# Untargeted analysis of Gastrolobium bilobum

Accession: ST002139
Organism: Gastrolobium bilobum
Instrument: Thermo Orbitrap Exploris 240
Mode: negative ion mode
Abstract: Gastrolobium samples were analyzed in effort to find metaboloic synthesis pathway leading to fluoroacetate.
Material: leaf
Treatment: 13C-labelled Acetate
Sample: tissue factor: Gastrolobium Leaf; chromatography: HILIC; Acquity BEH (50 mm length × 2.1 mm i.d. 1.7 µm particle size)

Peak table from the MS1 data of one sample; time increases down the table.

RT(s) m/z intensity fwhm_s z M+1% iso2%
13 350.1255 9.6e4 1 - - -
13 259.1914 8.0e4 1 - - -
13 157.8720 7.1e4 1 - - -
13 205.0718 6.3e4 1 - - -
13 465.3193 5.6e4 1 - - -
13 472.2487 3.0e5 1 1 26 -
13 381.2316 2.5e5 1 - - -
13 455.2587 1.5e5 1 - - -
13 401.2293 5.8e4 1 - - -
13 285.2436 5.6e5 1 1 18 -
13 271.1916 4.0e5 1 1 15 -
13 409.2531 9.5e4 1 - - -
13 290.1247 7.6e4 1 - - -
13 315.0512 6.1e4 1 - - -
13 403.0627 5.5e4 1 - - -
13 329.2335 6.4e5 1 1 18 -
13 364.1614 2.8e5 1 1 16 -
13 211.0612 2.4e5 1 - - -
13 199.0976 2.1e5 2 - - -
13 271.2279 2.0e5 1 1 21 -
13 267.1603 2.0e5 1 - - -
13 270.2075 1.6e5 1 - - -
13 308.1213 1.3e5 1 - - -
13 207.9186 1.2e5 2 - - -
13 343.2132 1.0e5 1 - - -
13 181.0256 6.2e4 1 - - -
13 151.0401 5.1e4 1 - - -
14 201.1496 1.4e5 1 - - -
14 169.8340 1.3e5 2 - - -
14 167.8367 1.1e5 2 - - -
14 390.2136 9.5e4 1 - - -
14 155.1077 6.9e4 1 - - -
14 285.0072 6.2e4 1 - - -
14 197.9632 5.2e4 1 - - -
14 257.1759 5.7e5 1 1 15 -
14 353.2005 4.9e5 1 1 18 -
14 349.2095 2.2e5 1 - - -
14 327.2179 2.1e5 3 1 21 -
14 115.0149 1.8e5 1 - - -
14 366.1993 1.8e5 1 - - -
14 404.1928 1.5e5 1 1 26 -
14 257.2122 1.4e5 1 - - -
14 141.0921 1.4e5 1 - - -
14 187.1339 1.2e5 2 - - -
14 159.0663 1.0e5 1 - - -
14 171.8315 7.0e4 2 - - -
14 317.1718 6.6e4 1 - - -
14 182.0096 5.2e4 1 - - -
14 221.9028 5.2e4 2 - - -
14 213.8798 5.1e4 2 - - -
14 171.1027 2.8e5 1 - - -
14 256.1919 1.9e5 1 1 18 -
14 362.1720 1.9e5 1 1 34 -
14 306.1560 1.5e5 1 - - -
14 257.1031 1.4e5 1 - - -
14 339.1802 1.3e5 1 - - -
14 287.2228 1.1e5 2 - - -
14 317.0669 1.0e5 1 - - -
14 474.2343 9.4e4 1 - - -
14 425.2581 8.7e4 1 - - -
14 183.0663 8.4e4 3 - - -
14 239.0924 8.3e4 1 - - -
14 165.0191 5.1e4 1 - - -
14 256.1555 3.0e5 1 1 12 -
14 297.1345 1.5e5 1 - - -
14 326.0830 9.2e4 1 - - -
14 153.8686 8.8e4 2 - - -
14 417.1769 2.6e5 1 - - -
14 385.1139 1.3e5 1 - - -
14 503.2498 1.2e5 1 - - -
14 495.2927 6.0e4 2 - - -
14 289.0693 6.0e4 1 - - -
14 417.2119 5.2e4 2 - - -
14 359.0986 2.6e5 1 - - -
14 403.1613 2.2e5 1 - - -
14 397.2264 2.1e5 1 - - -
14 427.1607 1.8e5 1 - - -
14 231.9922 1.5e5 1 - - -
14 251.1268 1.3e5 1 - - -
14 291.9084 9.1e4 1 - - -
14 301.9373 9.0e4 1 - - -
14 345.1189 8.5e4 1 - - -
14 361.1504 8.3e4 1 - - -
14 329.0696 8.2e4 1 - - -
14 272.9344 4.2e5 1 - - -
14 383.0025 3.1e5 1 - - -
14 99.0087 2.7e5 1 - - -
14 277.1446 2.5e5 1 - - -
14 305.1719 1.9e5 1 - - -
14 111.0087 1.8e5 1 - - -
14 318.9397 1.7e5 1 - - -
14 342.1012 1.6e5 1 - - -
14 416.1925 1.5e5 1 - - -
14 263.0409 1.4e5 1 - - -
14 451.1607 1.3e5 1 - - -
14 85.0295 1.2e5 1 - - -
14 371.0982 1.1e5 1 - - -
14 310.1637 1.0e5 1 - - -
14 220.0550 8.4e4 1 - - -
14 162.0196 8.1e4 1 - - -
14 147.0299 7.6e4 1 - - -
14 359.9428 7.4e4 1 - - -
14 291.0358 7.0e4 1 - - -
14 319.0086 5.7e4 1 - - -
14 175.0248 5.3e4 1 - - -
15 159.1027 1.4e5 1 - - -
15 162.9030 1.3e5 1 - - -
15 441.2527 1.2e5 1 - - -
15 259.8161 8.6e4 3 - - -
15 389.1454 8.5e4 1 - - -
15 278.1530 8.2e4 1 - - -
15 254.1762 2.9e5 1 1 21 -
15 345.0829 2.5e5 1 - - -
15 499.2006 1.0e5 1 - - -
15 513.2169 9.9e4 1 - - -
15 237.1109 9.7e4 0 - - -
15 536.9863 5.7e4 1 - - -
15 126.9050 5.3e5 1 - - -
15 328.0621 7.4e4 1 - - -
15 169.0506 6.7e4 2 - - -
15 195.8109 4.2e5 3 - - -
15 291.1560 2.8e5 1 - - -
15 224.8035 2.8e5 1 - - -
15 345.1919 2.6e5 0 - - -
15 257.8192 2.6e5 3 - - -
15 255.8222 2.6e5 3 - - -
15 226.8013 2.6e5 1 - - -
15 241.1059 2.5e5 1 - - -
15 273.0435 2.1e5 1 - - -
15 258.0958 1.3e5 1 - - -
15 257.0796 1.2e5 1 - - -
15 290.0883 1.2e5 1 - - -
15 316.7392 1.2e5 1 - - -
15 264.1372 9.8e4 1 - - -
15 286.0514 9.3e4 1 - - -
15 485.1849 8.9e4 1 - - -
15 127.0765 8.4e4 1 - - -
15 329.2334 5.5e5 1 1 21 -
15 197.8079 5.4e5 3 - - -
15 127.1129 2.6e5 1 - - -
15 330.0413 1.8e5 1 - - -
15 297.1703 1.6e5 1 - - -
15 314.0464 1.4e5 1 - - -
15 517.2289 1.2e5 1 - - -
15 272.9987 1.2e5 1 - - -
15 410.1617 1.2e5 1 - - -
15 271.0009 1.2e5 1 - - -
15 432.2793 9.5e4 1 - - -
15 392.2293 7.6e4 1 - - -
15 349.2053 7.3e4 1 - - -
15 285.1708 7.0e4 1 - - -
15 329.1971 5.6e5 1 1 18 -
15 406.2083 4.5e5 1 1 17 -
15 240.1605 3.5e5 1 - - -
15 213.9638 3.2e5 1 - - -
15 273.1707 2.8e5 1 - - -
15 199.8050 2.3e5 3 - - -
15 168.9634 2.1e5 1 - - -
15 118.9926 1.9e5 10 - - -
15 226.1449 1.2e5 1 - - -
15 457.2055 1.2e5 1 - - -
15 303.1565 1.0e5 1 - - -
15 213.0768 1.0e5 2 - - -
15 353.1606 8.8e4 1 - - -
15 201.8021 6.2e4 1 - - -
16 189.0768 6.4e5 1 - - -
16 256.1125 4.6e5 1 - - -
16 283.1104 4.5e5 1 - - -
16 251.0156 2.1e5 1 - - -
16 68.9958 1.5e5 1 - - -
16 285.1344 1.4e5 1 - - -
16 426.1364 1.3e5 1 - - -
16 301.1657 1.3e5 1 - - -
16 281.1421 7.6e4 1 - - -
16 443.1553 6.6e4 1 - - -
16 289.1658 6.2e4 1 - - -
16 267.1599 5.1e4 1 - - -
16 361.2233 4.1e5 1 1 29 -
16 307.0592 3.9e5 1 - - -
16 288.1089 3.2e5 1 - - -
16 348.0575 2.2e5 1 - - -
16 275.1502 2.1e5 1 - - -
16 177.0194 2.0e5 1 - - -
16 239.1289 1.8e5 1 - - -
16 159.1027 1.4e5 1 - - -
16 163.0401 1.4e5 1 - - -
16 315.1815 1.3e5 1 - - -
16 271.1552 1.1e5 1 - - -
16 273.1344 8.9e4 1 - - -
16 153.0228 7.1e4 1 - - -
16 327.1448 6.1e4 1 - - -
16 397.1845 6.0e5 1 - - -
16 271.0824 5.9e5 1 - - -
16 113.0608 5.2e5 1 - - -
16 179.0350 4.4e5 1 - - -
16 429.1217 4.1e5 1 - - -
16 272.0753 3.6e5 1 - - -
16 308.0921 3.0e5 1 - - -
16 257.1394 2.8e5 1 - - -
16 243.1239 2.7e5 1 - - -
16 361.1141 2.5e5 1 - - -
16 459.1874 2.3e5 1 - - -
16 276.9935 2.2e5 1 - - -
16 241.1446 2.2e5 2 - - -
16 143.1077 2.0e5 1 - - -
16 371.1711 1.9e5 1 - - -
16 270.0200 1.9e5 1 - - -
16 304.0124 1.9e5 1 - - -
16 223.0743 1.8e5 1 - - -
16 125.0972 1.8e5 1 - - -
16 328.0257 1.6e5 1 - - -
16 195.0663 1.5e5 1 - - -
16 305.2155 1.4e5 1 - - -
16 429.1402 1.3e5 1 - - -
16 339.1449 1.2e5 1 - - -
16 413.2181 1.1e5 1 - - -
16 309.0561 1.1e5 1 - - -
16 288.0491 1.0e5 1 - - -
16 261.0898 7.5e4 1 - - -
16 243.0875 6.0e4 1 - - -
16 259.1189 5.7e4 1 - - -
16 169.0869 5.4e4 1 - - -
16 357.1917 5.3e4 1 - - -
16 358.0780 6.2e5 1 - - -
16 277.1844 3.0e5 1 - - -
16 325.1295 3.0e5 1 - - -
16 227.1290 3.0e5 2 - - -
16 213.1134 2.8e5 1 - - -
16 165.0191 2.5e5 1 - - -
16 199.0976 2.3e5 1 - - -
16 291.1999 2.1e5 1 - - -
16 374.1454 1.7e5 1 - - -
16 265.0564 1.6e5 1 - - -
16 163.0248 1.5e5 1 - - -
16 155.0350 9.9e4 1 - - -
16 257.1030 6.3e4 1 - - -
16 239.0926 5.4e4 2 - - -
16 211.1339 5.0e5 1 - - -
16 438.1771 3.8e5 1 1 29 -
16 117.0193 3.3e5 1 - - -
16 237.9938 3.2e5 1 - - -
16 291.1052 2.9e5 1 - - -
16 429.2175 2.9e5 0 - - -
16 229.1080 1.8e5 1 - - -
16 99.0087 1.7e5 1 - - -
16 72.9931 1.6e5 1 - - -
16 261.1344 1.4e5 1 - - -
16 195.0299 1.4e5 0 - - -
16 137.0244 1.3e5 0 - - -
16 364.0101 1.3e5 1 - - -
16 227.0589 1.2e5 1 - - -
16 293.1022 1.2e5 1 - - -
16 308.0624 1.1e5 1 - - -
16 169.0144 1.0e5 1 - - -
16 257.0250 1.0e5 1 - - -
16 199.0612 8.7e4 1 - - -
16 181.9918 7.1e4 1 - - -
16 229.0718 6.1e4 1 - - -
16 186.1136 6.2e5 1 - - -
16 303.0875 4.3e5 1 - - -
16 338.1567 2.8e5 1 - - -
16 196.0616 2.1e5 1 - - -
16 129.0194 1.6e5 1 - - -
16 283.0823 1.3e5 0 - - -
16 333.0439 1.3e5 1 - - -
16 350.0727 8.3e4 1 - - -
16 321.1667 8.1e4 1 - - -
16 294.0471 4.5e5 1 - - -
16 269.1315 2.4e5 0 - - -
16 382.1290 1.5e5 1 - - -
16 145.0871 1.2e5 1 - - -
16 207.0509 9.2e4 0 - - -
16 213.0404 7.8e4 2 - - -
16 68.0142 7.3e4 2 - - -
17 385.1175 5.2e5 0 - - -
17 205.0353 1.8e5 1 - - -
17 243.0091 1.7e5 1 - - -
17 102.9488 1.3e5 3 - - -
17 142.9987 1.3e5 1 - - -
17 227.0543 1.1e5 1 - - -
17 387.1880 8.8e4 1 - - -
17 373.0006 6.3e4 1 - - -
17 146.0347 6.1e4 1 - - -
17 277.0519 5.6e4 1 - - -
17 145.0143 5.2e4 1 - - -
17 319.0283 6.3e5 1 - - -
17 241.0121 5.4e5 1 - - -
17 279.0106 4.6e5 1 - - -
17 93.0079 4.6e5 11 - - -
17 340.1183 3.8e5 1 - - -
17 136.8630 3.7e5 1 - - -
17 305.0127 2.7e5 1 - - -
17 278.0681 2.5e5 1 - - -
17 226.9964 2.3e5 1 - - -
17 155.8742 2.0e5 1 - - -
17 195.9060 1.8e5 1 - - -
17 261.0781 1.7e5 1 - - -
17 159.8868 1.4e5 1 - - -
17 157.8718 1.3e5 1 - - -
17 199.0069 1.2e5 1 - - -
17 213.9166 1.1e5 1 - - -
17 159.8787 9.2e4 1 - - -
17 256.0873 9.0e4 2 - - -
17 161.8845 7.3e4 1 - - -
17 289.9621 5.5e4 1 - - -
17 243.8990 6.1e5 1 - - -
17 212.8847 4.3e5 1 - - -
17 245.8950 2.3e5 1 - - -
17 239.9036 2.2e5 1 - - -
17 168.8870 2.0e5 1 - - -
17 188.9331 1.6e5 2 - - -
17 339.0205 1.5e5 1 - - -
17 188.8947 1.5e5 1 - - -
17 339.8383 1.2e5 4 - - -
17 191.9320 8.7e4 1 - - -
17 435.1877 8.5e4 1 - - -
17 242.8989 6.3e4 1 - - -
17 98.9068 5.3e4 1 - - -
17 178.8151 5.3e4 1 - - -
17 144.9433 5.2e4 4 - - -
17 185.8657 3.9e5 1 - - -
17 224.9088 3.0e5 2 - - -
17 197.8898 2.7e5 2 - - -
17 326.0730 2.6e5 1 - - -
17 240.9021 1.9e5 1 - - -
17 143.8652 1.7e5 1 - - -
17 189.9315 1.3e5 2 - - -
17 386.8411 1.0e5 2 - - -
17 336.8587 9.8e4 2 - - -
17 165.0225 9.5e4 2 - - -
17 356.0107 8.4e4 1 - - -
17 170.8843 8.1e4 1 - - -
17 163.9288 7.6e4 2 - - -
17 366.8570 6.7e4 2 - - -
17 141.8680 2.5e5 1 - - -
17 210.8673 8.1e4 1 - - -
17 265.8772 7.9e4 1 - - -
17 341.8356 6.3e4 2 - - -
17 233.9358 5.1e4 1 - - -
17 84.9512 3.1e5 1 - - -
17 167.9318 3.1e5 1 - - -
17 169.9288 1.1e5 1 - - -
17 145.9498 9.1e4 1 - - -
17 170.8709 7.9e4 5 - - -
17 164.8361 2.9e5 2 - - -
17 258.9159 1.7e5 7 - - -
17 166.8332 5.4e4 2 - - -
17 161.8758 5.2e4 1 - - -
18 213.8835 1.4e5 1 - - -
18 346.1141 7.3e4 1 - - -
18 349.8670 7.0e4 4 - - -
18 158.8467 6.7e4 2 - - -
18 267.1197 6.7e4 0 - - -
18 329.1245 8.4e4 1 - - -
18 186.8641 5.1e4 4 - - -
18 180.8996 1.4e5 7 - - -
18 275.9061 7.7e4 3 - - -
18 182.8966 6.1e4 2 - - -
18 71.0138 1.9e5 1 - - -
18 199.9813 1.4e5 1 - - -
18 237.0769 7.3e4 1 - - -
18 233.9295 1.7e5 7 - - -
18 116.9285 2.2e5 1 - - -
18 445.0533 5.3e4 1 - - -
19 394.0562 3.2e5 1 1 13 -
19 331.0605 5.7e4 1 - - -
19 197.9632 1.5e5 7 - - -
19 213.8794 1.3e5 2 - - -
19 142.9290 9.2e4 3 - - -
19 134.8947 1.8e5 3 - - -
19 403.0647 8.2e4 2 - - -
19 177.9031 7.5e4 2 - - -
19 250.0932 6.2e4 2 - - -
19 174.9262 5.8e4 4 - - -
19 273.8912 5.2e4 4 - - -
19 145.9236 2.1e5 4 1 12 -
19 194.9058 1.7e5 3 - - -
19 188.9419 7.1e4 6 - - -
19 343.2128 6.0e4 2 - - -
19 285.9087 5.4e4 5 - - -
19 173.9262 4.2e5 7 - - -
19 116.9285 2.4e5 7 - - -
19 353.0710 1.1e5 2 - - -
19 287.0228 9.1e4 2 - - -
19 229.9372 2.8e5 7 - - -
19 188.1009 1.4e5 2 - - -
19 115.9207 8.9e4 3 - - -
19 99.9258 8.4e4 4 - - -
19 98.9392 7.9e4 3 - - -
19 289.9622 7.0e4 2 - - -
19 57.9757 5.8e4 5 - - -
19 146.9223 5.3e4 3 - - -
19 236.9528 5.2e4 2 - - -
20 129.9364 1.8e5 6 - - -
20 357.0592 1.1e5 2 - - -
20 237.0616 9.4e4 2 - - -
20 350.0517 9.2e4 2 - - -
20 254.0518 8.2e4 1 - - -
20 171.9469 7.9e4 4 - - -
20 102.9320 6.0e4 2 - - -
